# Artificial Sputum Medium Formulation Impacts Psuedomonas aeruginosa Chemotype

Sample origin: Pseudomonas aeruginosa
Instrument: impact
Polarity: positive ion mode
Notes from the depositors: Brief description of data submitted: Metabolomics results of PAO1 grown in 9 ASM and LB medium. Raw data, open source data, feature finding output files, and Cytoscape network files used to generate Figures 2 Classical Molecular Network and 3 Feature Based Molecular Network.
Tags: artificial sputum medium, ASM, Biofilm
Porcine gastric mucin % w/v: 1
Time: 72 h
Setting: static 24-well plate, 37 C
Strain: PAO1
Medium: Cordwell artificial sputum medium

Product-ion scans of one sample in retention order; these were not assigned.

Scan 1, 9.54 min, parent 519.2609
| m/z | rel. int. |
|---|---|
| 71.0848 | 24 |
| 72.0824 | 25 |
| 149.0974 | 24 |
| 211.0844 | 65 |
| 212.0923 | 36 |
| 221.1124 | 42 |
| 260.1631 | 61 |
| 261.1686 | 31 |
| 308.1136 | 27 |
| 365.1920 | 29 |
| 369.1533 | 32 |
| 375.2642 | 26 |
| 517.3445 | 47 |
| 519.2605 | 999 |

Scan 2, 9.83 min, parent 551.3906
| m/z | rel. int. |
|---|---|
| 193.0703 | 28 |
| 193.1166 | 35 |
| 211.1283 | 39 |
| 264.2655 | 45 |
| 298.3518 | 36 |
| 353.2346 | 30 |
| 363.1692 | 46 |
| 363.2504 | 226 |
| 364.2563 | 28 |
| 381.2613 | 373 |
| 382.2647 | 81 |
| 409.2932 | 30 |
| 509.2820 | 32 |
| 551.3909 | 999 |

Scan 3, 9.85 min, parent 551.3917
| m/z | rel. int. |
|---|---|
| 173.1342 | 68 |
| 264.2695 | 142 |
| 265.2696 | 97 |
| 286.1833 | 84 |
| 307.1069 | 156 |
| 353.2271 | 81 |
| 363.1719 | 160 |
| 363.2461 | 104 |
| 381.2620 | 204 |
| 382.2619 | 114 |
| 409.2909 | 314 |
| 419.2326 | 109 |
| 510.2806 | 93 |
| 551.3893 | 999 |

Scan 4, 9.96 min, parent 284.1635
| m/z | rel. int. |
|---|---|
| 146.0585 | 581 |
| 147.0653 | 239 |
| 152.0543 | 133 |
| 174.0543 | 443 |
| 175.0614 | 999 |
| 186.0534 | 871 |
| 188.0698 | 288 |
| 189.0771 | 152 |
| 199.0614 | 216 |
| 200.0700 | 223 |
| 212.0692 | 197 |
| 213.0764 | 155 |
| 226.0860 | 192 |
| 284.1656 | 594 |

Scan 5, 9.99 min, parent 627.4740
| m/z | rel. int. |
|---|---|
| 102.0556 | 55 |
| 233.1900 | 124 |
| 308.2566 | 999 |
| 309.2606 | 204 |
| 310.2632 | 33 |
| 377.2793 | 473 |
| 378.2835 | 100 |
| 525.8933 | 60 |
| 526.8958 | 46 |
| 543.9063 | 59 |
| 627.4717 | 412 |

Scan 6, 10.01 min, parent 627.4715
| m/z | rel. int. |
|---|---|
| 102.0549 | 41 |
| 196.1334 | 22 |
| 233.1876 | 87 |
| 234.1913 | 25 |
| 308.2567 | 999 |
| 309.2598 | 197 |
| 310.2612 | 41 |
| 377.2775 | 393 |
| 378.2814 | 56 |
| 525.8941 | 46 |
| 526.8947 | 26 |
| 527.8937 | 24 |
| 627.4716 | 308 |

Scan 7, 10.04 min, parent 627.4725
| m/z | rel. int. |
|---|---|
| 102.0548 | 205 |
| 221.1105 | 85 |
| 233.1861 | 91 |
| 260.1623 | 96 |
| 308.2575 | 999 |
| 309.2594 | 355 |
| 377.2809 | 539 |
| 378.2839 | 185 |
| 525.8953 | 440 |
| 526.8991 | 228 |
| 527.9044 | 90 |
| 543.9072 | 143 |
| 575.3429 | 74 |
| 627.4731 | 291 |

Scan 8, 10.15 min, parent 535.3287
| m/z | rel. int. |
|---|---|
| 251.0470 | 128 |
| 252.0479 | 50 |
| 282.2763 | 134 |
| 299.3045 | 57 |
| 307.1099 | 419 |
| 308.1112 | 62 |
| 363.1711 | 999 |
| 364.1757 | 172 |
| 365.1771 | 48 |
| 419.2348 | 281 |
| 420.2388 | 90 |
| 441.2142 | 87 |
| 475.2948 | 85 |
| 497.2788 | 449 |

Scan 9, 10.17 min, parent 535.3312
| m/z | rel. int. |
|---|---|
| 251.0463 | 133 |
| 281.2932 | 42 |
| 282.2790 | 186 |
| 299.3034 | 91 |
| 307.1074 | 373 |
| 308.1116 | 94 |
| 363.1714 | 999 |
| 364.1753 | 147 |
| 419.2347 | 258 |
| 420.2398 | 60 |
| 441.2178 | 40 |
| 475.2996 | 134 |
| 497.2787 | 387 |
| 498.2816 | 45 |

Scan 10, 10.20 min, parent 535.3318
| m/z | rel. int. |
|---|---|
| 251.0451 | 150 |
| 282.2792 | 120 |
| 283.2812 | 50 |
| 299.3052 | 56 |
| 307.1090 | 410 |
| 308.1114 | 98 |
| 363.1711 | 999 |
| 364.1732 | 207 |
| 419.2336 | 362 |
| 420.2354 | 107 |
| 441.2195 | 57 |
| 475.2968 | 105 |
| 497.2781 | 361 |
| 498.2821 | 47 |

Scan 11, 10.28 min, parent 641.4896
| m/z | rel. int. |
|---|---|
| 102.0551 | 403 |
| 165.1120 | 39 |
| 166.0950 | 49 |
| 177.1261 | 75 |
| 233.1896 | 999 |
| 234.1934 | 162 |
| 260.1642 | 54 |
| 271.1164 | 30 |
| 334.2383 | 274 |
| 335.2423 | 52 |
| 391.2967 | 207 |
| 561.3812 | 34 |
| 639.4001 | 34 |
| 641.4908 | 370 |

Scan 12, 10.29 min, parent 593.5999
| m/z | rel. int. |
|---|---|
| 159.0742 | 86 |
| 264.2672 | 181 |
| 286.1807 | 86 |
| 309.3289 | 119 |
| 310.3106 | 999 |
| 311.3143 | 125 |
| 314.2071 | 165 |
| 327.3351 | 733 |
| 328.3394 | 135 |
| 328.3921 | 86 |
| 363.1767 | 118 |
| 553.3041 | 109 |
| 591.4917 | 96 |
| 593.6016 | 80 |
